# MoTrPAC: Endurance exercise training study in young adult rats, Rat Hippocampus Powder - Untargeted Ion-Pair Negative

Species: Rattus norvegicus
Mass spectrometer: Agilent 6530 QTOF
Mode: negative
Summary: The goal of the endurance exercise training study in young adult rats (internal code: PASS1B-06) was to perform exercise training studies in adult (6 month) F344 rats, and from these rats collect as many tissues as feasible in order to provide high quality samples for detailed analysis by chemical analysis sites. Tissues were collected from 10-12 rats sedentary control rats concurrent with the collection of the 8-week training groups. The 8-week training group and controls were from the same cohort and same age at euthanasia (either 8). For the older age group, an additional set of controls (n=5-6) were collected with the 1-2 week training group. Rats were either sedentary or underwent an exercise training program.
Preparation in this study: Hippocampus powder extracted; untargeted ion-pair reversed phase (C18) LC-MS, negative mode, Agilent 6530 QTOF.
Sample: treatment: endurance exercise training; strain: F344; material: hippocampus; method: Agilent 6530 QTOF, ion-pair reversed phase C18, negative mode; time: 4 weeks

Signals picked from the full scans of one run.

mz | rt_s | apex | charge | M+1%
820.221 | 957 | 5.9e3 | 1 | 32
480.310 | 958 | 4.1e4 | 1 | 26
565.288 | 958 | 1.2e4 | 1 | 30
650.264 | 958 | 7.8e3 | 1 | 32
735.243 | 958 | 6.5e3 | 1 | 36
664.381 | 960 | 6.3e3 | 1 | 42
585.353 | 961 | 1.1e5 | 1 | 28
582.378 | 961 | 6.8e4 | 1 | 34
670.330 | 961 | 1.9e4 | 1 | 31
840.285 | 961 | 1.7e4 | 1 | 31
925.262 | 961 | 1.3e4 | 1 | 35
667.356 | 961 | 7.0e3 | 1 | 40
1108.716 | 961 | 5.7e3 | 1 | 73
755.307 | 962 | 1.2e4 | 1 | 34
1010.239 | 962 | 1.0e4 | 1 | 33
1180.193 | 962 | 6.8e3 | - | -
778.596 | 963 | 1.7e4 | 1 | 52
1095.216 | 963 | 7.9e3 | 1 | 36
255.233 | 964 | 1.3e5 | 1 | 18
511.473 | 964 | 2.3e4 | 1 | 41
533.455 | 964 | 1.8e4 | 1 | 38
340.211 | 964 | 1.8e4 | 1 | 19
337.236 | 964 | 1.7e4 | 1 | 19
422.214 | 964 | 6.8e3 | 1 | 20
419.239 | 964 | 5.5e3 | 1 | 32
615.458 | 964 | 4.9e3 | - | -
611.367 | 967 | 6.0e3 | 1 | 48
559.471 | 970 | 5.1e3 | 1 | 30
331.265 | 971 | 1.7e4 | 1 | 29
281.249 | 972 | 1.0e5 | 1 | 21
366.227 | 972 | 1.7e4 | 1 | 23
363.252 | 972 | 1.7e4 | 1 | 24
563.504 | 972 | 1.5e4 | 1 | 37
585.486 | 972 | 1.4e4 | 1 | 38
448.230 | 973 | 6.6e3 | 1 | 21
826.786 | 974 | 7.7e3 | - | -
741.809 | 975 | 6.7e3 | - | -
464.315 | 977 | 1.7e4 | 1 | 27
549.293 | 977 | 5.1e3 | 1 | 27
1081.719 | 981 | 8.1e3 | - | -
656.832 | 982 | 5.8e3 | - | -
1166.696 | 984 | 6.3e3 | - | -
911.764 | 985 | 7.3e3 | - | -
470.262 | 988 | 7.0e3 | 1 | 37
978.595 | 993 | 2.4e4 | 1 | 59
1062.019 | 993 | 1.2e4 | 2 | 107
1073.010 | 993 | 5.0e3 | 2 | 124
915.599 | 994 | 1.4e4 | 1 | 67
982.991 | 995 | 3.1e5 | 1 | 21
980.017 | 995 | 2.4e5 | 1 | 24
1033.988 | 995 | 2.2e4 | - | -
955.972 | 995 | 2.0e4 | - | -
1115.998 | 995 | 8.6e3 | 1 | 20
124.984 | 1008 | 1.2e4 | - | -
447.271 | 1021 | 1.1e4 | 1 | 27
532.249 | 1021 | 4.9e3 | 1 | 29
283.265 | 1022 | 2.3e5 | 1 | 18
589.518 | 1022 | 4.4e4 | 1 | 40
567.536 | 1022 | 4.1e4 | 1 | 42
368.242 | 1022 | 3.9e4 | 1 | 22
365.268 | 1022 | 3.9e4 | 1 | 25
674.496 | 1022 | 6.7e3 | 1 | 33
453.220 | 1022 | 4.9e3 | - | -
951.896 | 1023 | 2.3e4 | 1 | 77
450.245 | 1023 | 1.4e4 | 1 | 20
671.521 | 1023 | 9.2e3 | 1 | 50
1011.858 | 1023 | 5.2e3 | 1 | 58
916.472 | 1027 | 1.8e4 | 2 | 93
1063.027 | 1031 | 3.8e4 | 2 | 113
1095.023 | 1031 | 6.1e3 | 2 | 90
1084.032 | 1032 | 1.1e4 | 2 | 120
1116.510 | 1032 | 8.9e3 | 2 | 113
1074.018 | 1033 | 1.8e4 | 2 | 120
764.553 | 1038 | 7.2e3 | - | -
668.628 | 1040 | 2.3e4 | 1 | 37
731.624 | 1042 | 3.7e4 | 1 | 43
840.575 | 1042 | 4.8e3 | - | -
804.638 | 1043 | 7.6e3 | - | -
880.637 | 1043 | 5.0e3 | - | -
762.538 | 1043 | 4.8e3 | - | -
667.625 | 1044 | 4.0e4 | - | -
729.646 | 1044 | 7.5e3 | - | -
729.596 | 1044 | 6.0e3 | - | -
882.618 | 1045 | 1.4e4 | 1 | 61
789.613 | 1045 | 1.2e4 | - | -
865.593 | 1046 | 7.0e3 | 1 | 85
730.621 | 1047 | 6.5e4 | - | -
727.645 | 1047 | 2.9e4 | 1 | 63
875.549 | 1047 | 6.3e3 | 1 | 52
843.552 | 1047 | 6.2e3 | 1 | 59
808.599 | 1048 | 8.3e4 | - | -
727.593 | 1048 | 1.8e4 | 1 | 63
868.567 | 1048 | 1.4e4 | - | -
790.578 | 1049 | 3.6e4 | 1 | 54
787.608 | 1049 | 3.1e4 | - | -
821.567 | 1049 | 7.4e3 | - | -
870.570 | 1049 | 5.7e3 | - | -
818.592 | 1049 | 5.6e3 | - | -
884.616 | 1049 | 5.4e3 | - | -
794.545 | 1049 | 5.3e3 | - | -
